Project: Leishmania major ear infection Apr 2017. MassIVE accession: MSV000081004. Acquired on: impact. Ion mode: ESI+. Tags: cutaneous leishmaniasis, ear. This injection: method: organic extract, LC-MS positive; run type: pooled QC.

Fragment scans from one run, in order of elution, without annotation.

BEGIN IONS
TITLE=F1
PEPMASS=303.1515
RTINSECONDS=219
79.061 8
86.105 8
92.065 8
95.093 15
118.925 24
136.936 78
150.013 8
154.944 41
172.957 100
190.968 93
194.962 9
195.064 8
206.946 8
213.985 8
228.980 31
229.988 8
246.989 13
263.906 8
END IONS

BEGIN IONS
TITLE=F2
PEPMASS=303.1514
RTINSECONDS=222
91.060 18
95.056 13
95.068 15
95.103 15
98.983 27
114.978 14
118.926 18
136.937 76
142.014 16
154.948 58
159.039 14
172.958 98
190.938 13
190.964 100
206.024 16
210.972 21
260.905 15
284.308 16
END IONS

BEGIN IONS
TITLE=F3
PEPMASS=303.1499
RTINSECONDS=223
88.045 16
102.933 9
102.978 9
108.939 14
118.926 19
125.001 9
132.906 12
136.935 47
154.946 51
157.015 9
172.836 11
172.958 54
190.966 100
210.968 9
228.984 16
231.155 12
266.945 9
281.039 10
END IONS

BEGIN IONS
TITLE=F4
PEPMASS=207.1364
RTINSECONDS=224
81.078 20
82.079 10
84.967 100
93.078 14
97.975 7
99.013 7
102.977 8
118.043 10
145.081 7
151.030 7
167.043 11
172.972 10
184.041 7
189.048 7
192.960 10
199.066 10
203.063 8
END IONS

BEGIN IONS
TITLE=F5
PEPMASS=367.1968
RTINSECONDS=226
77.034 14
81.010 12
83.080 13
97.974 17
115.988 13
123.020 21
125.004 22
125.025 13
147.118 12
164.995 15
187.013 13
199.067 20
214.002 13
235.063 19
239.063 15
266.010 15
302.952 13
367.196 100
END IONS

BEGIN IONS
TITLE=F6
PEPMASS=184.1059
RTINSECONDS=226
74.982 20
77.046 39
79.060 25
81.078 18
91.063 54
97.977 15
105.007 18
105.075 26
115.061 22
115.985 20
116.978 100
117.073 18
119.021 18
123.018 15
135.004 25
137.031 15
173.052 16
174.985 16
END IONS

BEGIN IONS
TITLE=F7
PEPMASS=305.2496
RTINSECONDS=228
79.063 85
81.076 75
91.060 88
93.075 100
95.091 29
105.051 43
105.076 47
107.093 60
117.076 41
121.107 30
128.068 24
129.078 24
131.093 45
133.104 32
136.935 29
147.123 24
235.171 28
305.250 64
END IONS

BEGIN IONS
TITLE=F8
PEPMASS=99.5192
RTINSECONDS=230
74.941 6
83.057 7
85.096 9
86.026 14
88.011 28
97.017 100
END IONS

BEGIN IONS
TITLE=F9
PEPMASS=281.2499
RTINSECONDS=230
81.077 100
83.094 48
85.072 15
86.104 12
88.046 16
91.063 41
93.078 47
95.093 46
97.108 13
112.963 14
119.089 15
136.916 11
136.934 18
154.950 19
172.956 19
174.903 14
190.969 30
264.259 12
END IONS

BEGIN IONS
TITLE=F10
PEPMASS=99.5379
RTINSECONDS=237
79.061 11
88.012 37
88.029 38
89.010 12
97.017 100
98.015 49
END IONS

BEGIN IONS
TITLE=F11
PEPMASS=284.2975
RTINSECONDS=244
88.083 11
98.994 23
115.973 13
116.976 16
118.927 19
132.967 14
136.935 16
146.931 11
150.950 11
154.950 31
172.956 48
175.944 11
190.971 26
200.083 12
223.086 12
228.976 20
246.912 12
284.295 100
END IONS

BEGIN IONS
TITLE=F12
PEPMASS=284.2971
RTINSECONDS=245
77.074 17
81.076 13
83.058 32
86.977 12
88.052 13
93.078 24
102.928 12
109.094 11
115.969 19
136.935 13
149.136 11
154.948 58
172.954 33
190.967 11
192.968 12
230.948 16
242.947 12
284.299 100
END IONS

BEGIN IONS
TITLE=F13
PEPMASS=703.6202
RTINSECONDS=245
81.078 22
83.093 7
86.103 23
93.076 15
95.092 29
105.076 11
107.093 23
109.106 15
119.090 8
121.108 13
125.005 31
133.106 10
135.121 8
147.122 16
149.136 9
157.105 7
173.136 7
184.077 100
END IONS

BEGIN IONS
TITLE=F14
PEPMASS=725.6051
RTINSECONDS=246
79.059 4
81.079 4
86.104 22
95.091 8
97.075 5
125.005 10
127.046 3
184.041 3
184.079 39
185.079 7
186.079 3
215.032 3
292.313 5
301.222 3
343.202 3
478.336 3
542.484 3
725.605 100
END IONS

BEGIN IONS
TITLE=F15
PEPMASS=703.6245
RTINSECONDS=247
81.078 28
83.093 7
86.105 19
93.076 15
95.092 22
105.075 7
107.092 16
109.107 26
119.091 13
121.108 14
123.123 18
125.005 23
135.122 8
159.118 6
161.135 7
177.169 7
184.077 100
189.167 8
END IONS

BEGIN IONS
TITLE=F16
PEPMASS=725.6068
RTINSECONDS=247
76.028 2
81.027 2
81.077 5
83.095 2
85.107 2
86.103 13
98.989 2
125.005 4
135.125 3
171.067 2
184.077 38
185.083 7
241.118 2
408.844 2
435.087 2
506.362 2
542.107 2
725.607 100
END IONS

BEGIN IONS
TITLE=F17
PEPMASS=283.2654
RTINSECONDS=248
79.062 39
83.090 49
92.957 31
97.076 31
111.087 54
118.928 52
135.123 31
136.937 78
143.011 28
149.132 41
172.955 84
190.967 100
194.959 32
216.975 29
223.102 28
226.830 31
228.908 29
247.246 65
END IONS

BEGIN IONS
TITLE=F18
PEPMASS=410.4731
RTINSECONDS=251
86.103 27
88.045 6
98.993 9
125.006 11
126.971 8
154.045 5
165.012 9
166.987 6
180.961 6
184.079 8
190.968 14
208.069 6
312.895 5
321.219 6
339.226 25
340.231 13
357.235 7
410.474 100
END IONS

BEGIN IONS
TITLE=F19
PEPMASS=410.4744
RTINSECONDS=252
84.967 8
86.103 21
87.106 9
88.049 6
97.974 6
109.985 4
118.928 5
163.024 6
184.069 6
190.966 6
216.984 5
322.213 5
331.220 5
339.221 27
340.230 6
357.233 15
386.847 5
410.474 100
END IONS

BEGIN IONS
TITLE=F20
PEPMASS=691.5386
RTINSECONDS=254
86.104 31
104.113 4
125.005 23
184.078 100
185.079 4
691.540 2
END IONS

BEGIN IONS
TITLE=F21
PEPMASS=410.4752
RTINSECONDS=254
79.060 8
86.105 12
125.006 16
135.000 8
140.927 8
154.947 17
163.016 16
173.983 8
216.972 11
217.973 9
250.100 10
295.196 9
323.221 9
337.210 23
339.223 10
340.231 21
357.227 17
410.471 100
END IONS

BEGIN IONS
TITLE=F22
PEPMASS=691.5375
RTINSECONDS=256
86.103 34
104.113 6
125.005 32
184.078 100
185.081 6
691.535 2
END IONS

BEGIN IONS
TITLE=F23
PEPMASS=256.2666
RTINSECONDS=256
83.093 12
84.088 91
92.952 17
93.076 13
97.108 18
110.969 9
115.971 14
125.088 11
159.019 11
177.914 9
194.952 9
211.171 10
214.918 9
228.890 14
230.893 15
234.941 25
238.256 9
256.266 100
END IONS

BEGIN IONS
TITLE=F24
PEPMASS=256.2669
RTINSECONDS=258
83.096 10
107.094 17
110.105 13
110.965 10
121.098 13
140.924 15
140.989 9
153.056 10
169.942 17
198.920 8
203.174 11
226.902 6
234.942 8
239.932 17
248.950 11
252.954 6
256.266 100
END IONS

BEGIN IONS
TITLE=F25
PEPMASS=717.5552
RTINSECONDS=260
86.104 24
104.110 5
125.005 16
184.077 100
185.078 3
264.272 5
END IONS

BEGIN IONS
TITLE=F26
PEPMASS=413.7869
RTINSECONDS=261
86.104 100
93.078 15
123.017 22
125.006 20
136.938 29
149.025 14
154.946 14
163.023 32
172.959 15
180.964 14
184.074 23
189.048 18
337.209 34
338.203 14
339.227 51
340.230 15
359.251 22
411.467 19
END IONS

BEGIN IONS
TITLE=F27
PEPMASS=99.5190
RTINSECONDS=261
74.942 7
79.026 11
82.073 11
88.011 72
96.003 8
97.017 100
98.005 13
END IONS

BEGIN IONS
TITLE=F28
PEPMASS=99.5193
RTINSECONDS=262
79.027 15
88.013 54
89.010 11
90.940 6
92.954 7
97.018 100
98.015 11
END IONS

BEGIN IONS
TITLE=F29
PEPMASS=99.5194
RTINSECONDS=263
74.920 9
74.946 12
77.023 11
78.017 9
79.005 9
88.010 11
92.957 9
97.018 100
97.037 25
98.015 20
END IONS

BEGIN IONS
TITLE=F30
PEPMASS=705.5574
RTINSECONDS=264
86.104 29
104.112 4
125.005 18
184.077 100
185.080 4
END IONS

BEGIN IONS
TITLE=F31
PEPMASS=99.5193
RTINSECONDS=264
76.938 7
78.938 8
84.001 7
88.011 27
88.032 13
92.954 17
97.016 100
97.963 4
98.014 12
END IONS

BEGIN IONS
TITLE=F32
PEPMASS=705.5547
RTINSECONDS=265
86.103 21
104.112 4
125.006 17
184.077 100
185.079 3
705.555 2
END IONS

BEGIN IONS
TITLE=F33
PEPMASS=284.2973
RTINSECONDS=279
79.058 13
84.090 17
98.988 10
133.977 14
154.944 13
160.085 16
169.001 11
172.954 10
176.940 16
181.077 15
194.951 17
200.018 13
215.899 22
228.976 9
229.873 12
230.892 15
239.880 13
284.299 100
END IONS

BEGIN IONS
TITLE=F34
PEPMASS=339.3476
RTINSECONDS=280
79.062 53
80.065 10
81.077 51
83.093 100
86.067 16
93.076 32
95.091 24
97.072 32
100.083 23
105.052 10
107.091 23
111.088 13
114.097 12
121.108 19
149.139 12
303.307 11
321.316 21
339.345 26
END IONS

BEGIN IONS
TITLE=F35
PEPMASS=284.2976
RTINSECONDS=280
81.080 9
83.090 8
84.037 9
84.088 26
92.958 6
95.092 13
134.982 7
154.942 18
171.092 8
190.916 6
190.963 8
199.154 7
210.968 15
236.885 8
242.944 8
266.292 14
270.283 6
284.298 100
END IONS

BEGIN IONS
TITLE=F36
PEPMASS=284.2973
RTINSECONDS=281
81.076 7
83.093 6
84.087 17
86.096 5
108.093 5
117.075 6
122.105 6
143.067 5
143.091 6
165.031 5
192.909 7
207.909 7
210.229 6
224.242 5
239.155 5
240.236 6
266.290 12
284.296 100
END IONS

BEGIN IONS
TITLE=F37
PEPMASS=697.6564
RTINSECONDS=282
81.077 5
86.104 25
104.113 3
125.006 13
138.126 2
184.078 100
185.082 3
360.325 47
361.327 10
515.490 2
END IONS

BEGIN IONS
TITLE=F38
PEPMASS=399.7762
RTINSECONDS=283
86.104 91
104.115 30
105.055 31
118.929 27
125.006 44
136.935 42
152.040 28
172.959 68
180.962 73
184.078 46
190.968 100
198.971 81
216.983 72
252.152 37
258.042 30
264.270 33
337.209 62
379.268 63
END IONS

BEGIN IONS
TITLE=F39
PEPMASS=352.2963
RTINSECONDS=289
80.058 6
82.073 34
86.103 45
87.108 4
95.058 6
95.096 4
96.087 6
98.990 16
109.106 5
125.005 54
184.076 100
185.079 4
209.065 4
217.037 4
256.270 4
262.247 4
264.272 60
265.275 9
END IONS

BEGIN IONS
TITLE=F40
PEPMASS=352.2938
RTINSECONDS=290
79.062 7
81.064 12
81.078 9
82.073 20
83.063 3
86.104 50
98.990 16
104.113 3
105.053 4
108.084 3
121.107 3
125.005 34
136.940 5
184.078 100
185.096 4
242.861 2
264.271 55
265.273 8
END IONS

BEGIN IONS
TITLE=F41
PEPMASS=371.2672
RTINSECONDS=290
82.071 25
86.102 17
93.077 30
104.112 25
118.926 41
136.935 48
154.947 94
162.950 27
172.955 91
180.960 73
184.077 39
190.953 19
194.955 17
198.970 100
208.217 17
216.986 89
242.076 17
248.151 27
END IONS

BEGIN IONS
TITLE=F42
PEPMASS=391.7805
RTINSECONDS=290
79.063 23
81.077 17
86.103 33
104.114 21
136.936 22
154.945 20
162.952 32
172.957 76
180.961 33
184.079 26
190.966 24
198.971 20
216.981 100
258.041 26
264.271 62
362.259 49
371.268 33
371.767 18
END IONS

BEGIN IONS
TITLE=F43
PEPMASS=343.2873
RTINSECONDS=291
79.063 7
80.056 7
81.076 7
82.074 7
86.103 76
94.071 14
96.093 8
105.099 20
116.999 7
125.006 45
155.022 9
162.023 8
184.076 100
185.085 10
264.266 35
265.287 10
295.898 10
306.903 7
END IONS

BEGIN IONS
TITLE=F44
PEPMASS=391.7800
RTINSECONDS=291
82.070 23
86.104 59
96.087 17
104.111 25
118.927 17
136.938 25
154.949 43
162.952 23
172.959 38
180.961 82
184.077 31
190.968 54
198.971 78
216.980 100
258.049 20
264.271 36
362.265 41
371.262 24
END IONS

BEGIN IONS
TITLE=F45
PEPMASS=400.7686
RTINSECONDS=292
86.104 87
87.107 13
104.112 16
125.006 61
140.993 9
158.008 9
166.072 10
171.017 10
174.006 14
180.963 11
184.077 100
198.970 18
207.060 11
216.985 14
262.072 9
264.267 23
355.232 9
380.267 12
END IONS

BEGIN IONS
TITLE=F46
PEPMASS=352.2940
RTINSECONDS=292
79.057 5
80.061 8
81.075 7
82.072 17
86.104 48
87.107 5
95.079 6
96.089 7
98.991 16
104.115 6
115.066 4
125.005 43
184.077 100
185.080 5
256.265 4
264.226 4
264.270 46
265.275 10
END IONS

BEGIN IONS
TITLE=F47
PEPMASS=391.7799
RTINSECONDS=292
86.103 22
91.061 23
104.112 23
118.926 14
136.936 60
154.945 31
162.952 13
172.956 33
180.962 48
184.077 26
190.968 34
198.969 56
216.981 100
240.038 15
258.040 25
264.271 25
362.267 25
371.269 55
END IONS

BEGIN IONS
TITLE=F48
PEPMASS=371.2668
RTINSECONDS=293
82.070 24
86.101 66
118.926 46
129.888 22
136.937 93
154.947 47
172.959 56
180.960 100
181.970 23
184.077 25
190.963 24
198.970 68
216.982 92
240.033 29
258.044 24
264.270 29
362.264 32
371.263 38
END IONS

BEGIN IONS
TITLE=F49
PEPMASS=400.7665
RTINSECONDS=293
81.073 10
86.104 36
102.095 13
104.111 17
125.005 48
131.003 11
133.002 12
144.012 9
154.945 11
157.019 10
159.018 9
172.028 11
184.077 100
185.080 19
194.016 10
222.042 11
379.259 10
389.261 14
END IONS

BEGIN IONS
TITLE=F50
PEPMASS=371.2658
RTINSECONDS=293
86.104 33
104.113 16
118.926 48
136.935 18
154.945 37
162.952 17
172.955 60
180.962 32
184.077 16
185.081 11
190.968 71
198.970 71
216.981 100
252.091 12
264.273 30
330.248 14
362.259 11
371.262 18
END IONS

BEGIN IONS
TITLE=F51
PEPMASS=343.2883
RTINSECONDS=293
81.064 8
82.072 18
83.076 10
83.091 6
84.087 7
86.101 34
96.084 6
98.991 22
105.040 9
119.065 7
125.005 34
138.142 9
154.010 8
184.079 100
249.819 7
264.272 54
265.272 7
323.884 7
END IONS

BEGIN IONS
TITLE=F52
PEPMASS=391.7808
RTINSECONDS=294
79.061 29
82.072 26
86.104 51
102.934 30
104.114 28
136.937 27
154.948 28
162.953 36
172.956 24
180.961 28
184.078 32
190.967 100
198.973 85
216.982 79
264.270 44
362.263 25
362.764 23
371.266 53
END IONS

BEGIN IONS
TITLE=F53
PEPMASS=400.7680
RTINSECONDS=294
86.103 44
98.991 17
104.119 9
105.049 12
116.991 11
118.925 11
118.993 9
125.004 43
154.937 11
157.000 15
167.042 9
170.015 10
181.026 9
184.077 100
216.947 8
216.976 13
258.009 10
264.274 9
END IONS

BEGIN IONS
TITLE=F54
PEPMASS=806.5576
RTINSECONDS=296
86.103 24
104.113 2
125.006 13
146.988 6
184.078 100
185.082 5
END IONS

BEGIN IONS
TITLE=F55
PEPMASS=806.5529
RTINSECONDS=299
86.104 25
87.106 2
98.991 2
104.113 3
125.005 18
146.986 3
184.078 100
185.080 6
END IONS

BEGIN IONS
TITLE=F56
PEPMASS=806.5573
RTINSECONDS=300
86.104 20
125.006 18
146.987 3
184.078 100
185.082 5
END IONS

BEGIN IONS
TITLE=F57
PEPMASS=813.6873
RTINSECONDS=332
86.103 22
87.107 2
104.113 2
125.005 15
184.077 100
185.080 12
186.082 3
END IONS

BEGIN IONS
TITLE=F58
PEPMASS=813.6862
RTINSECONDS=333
86.104 21
125.005 16
184.078 100
185.081 11
END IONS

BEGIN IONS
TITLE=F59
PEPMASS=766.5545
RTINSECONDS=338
81.077 4
83.092 2
86.103 27
93.078 2
95.091 4
104.113 3
120.971 3
125.006 21
146.985 2
184.077 100
185.082 7
186.081 2
625.518 2
END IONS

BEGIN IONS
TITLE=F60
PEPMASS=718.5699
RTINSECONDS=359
86.103 24
95.091 4
104.114 3
125.005 21
184.077 100
185.080 12
577.517 8
578.521 3
718.577 6
END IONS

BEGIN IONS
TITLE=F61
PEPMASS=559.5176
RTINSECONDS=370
84.088 5
85.105 6
95.091 6
96.099 4
116.074 4
255.286 5
270.023 4
284.292 5
308.317 4
363.887 5
370.956 5
427.265 4
493.218 6
495.246 5
538.541 5
556.660 4
557.372 6
559.517 100
END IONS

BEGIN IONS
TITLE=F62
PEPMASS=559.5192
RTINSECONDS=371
82.074 7
189.007 5
189.090 3
254.264 4
282.282 6
284.296 5
285.007 5
285.253 5
291.186 4
308.260 5
416.284 4
459.278 3
466.498 4
521.006 3
533.308 3
556.326 3
557.553 3
559.522 100
END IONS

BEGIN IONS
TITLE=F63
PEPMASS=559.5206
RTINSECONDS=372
80.062 4
87.052 4
228.038 3
250.253 4
266.280 4
299.065 7
387.747 2
418.339 3
444.881 3
487.443 5
515.335 3
532.613 6
538.507 2
541.394 3
552.359 2
556.356 2
559.519 100
END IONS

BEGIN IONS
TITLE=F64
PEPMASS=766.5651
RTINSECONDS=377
79.061 2
81.077 4
86.104 32
87.106 2
91.061 2
95.092 4
104.113 3
109.108 3
120.971 3
125.005 18
146.988 3
164.014 3
184.078 100
185.079 11
186.082 4
627.533 4
END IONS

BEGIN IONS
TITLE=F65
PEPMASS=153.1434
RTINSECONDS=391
106.069 7
108.076 8
135.074 10
153.141 100
END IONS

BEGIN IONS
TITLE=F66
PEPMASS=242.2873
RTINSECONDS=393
83.043 15
95.008 6
111.043 10
113.021 20
120.057 9
129.058 36
131.030 13
133.023 6
133.083 5
145.052 12
147.049 7
160.097 6
224.128 9
226.155 11
242.289 100
END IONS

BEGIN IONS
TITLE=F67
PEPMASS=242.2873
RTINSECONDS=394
77.015 22
95.013 12
113.018 13
114.024 10
129.056 21
147.036 13
187.124 16
226.090 12
242.288 100
END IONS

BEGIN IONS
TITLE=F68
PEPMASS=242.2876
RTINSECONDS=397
78.041 9
94.040 13
96.013 7
111.046 21
115.020 6
115.033 8
129.054 7
130.053 6
131.036 8
133.034 6
145.051 12
148.082 8
167.062 7
218.169 6
223.167 11
242.288 100
END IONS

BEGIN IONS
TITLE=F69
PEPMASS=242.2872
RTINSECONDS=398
85.107 21
95.011 13
105.025 13
113.025 11
129.053 22
130.057 10
223.166 9
224.167 5
242.288 100
END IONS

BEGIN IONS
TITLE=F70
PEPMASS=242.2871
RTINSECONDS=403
111.041 24
121.101 18
127.062 19
129.055 39
133.030 26
145.058 11
145.096 7
147.041 5
160.105 18
171.201 12
175.110 10
185.099 8
215.124 23
225.173 10
242.288 100
END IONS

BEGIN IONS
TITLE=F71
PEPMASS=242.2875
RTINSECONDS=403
107.056 7
113.023 7
127.038 8
128.062 9
129.049 18
130.056 8
133.026 20
133.979 8
145.051 16
147.042 8
148.079 9
149.043 9
162.106 6
172.140 8
200.074 10
223.169 6
225.173 10
242.285 100
END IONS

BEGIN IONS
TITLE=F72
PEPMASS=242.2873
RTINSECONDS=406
85.109 9
95.021 12
112.043 14
113.023 26
127.040 13
129.027 8
129.055 42
131.029 11
141.032 17
145.053 8
147.046 25
152.057 8
155.048 8
184.084 8
196.078 12
242.289 100
END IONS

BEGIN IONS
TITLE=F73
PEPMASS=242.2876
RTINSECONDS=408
79.060 5
85.110 10
93.021 5
95.014 6
111.042 13
113.022 20
128.148 10
129.053 35
131.046 9
145.048 20
147.028 8
200.102 11
207.139 4
221.913 5
223.162 7
242.287 100
END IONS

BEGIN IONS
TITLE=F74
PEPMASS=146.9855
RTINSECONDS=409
101.122 10
105.964 9
118.977 6
119.960 12
121.974 35
122.971 16
123.969 100
124.974 9
130.043 5
133.966 15
END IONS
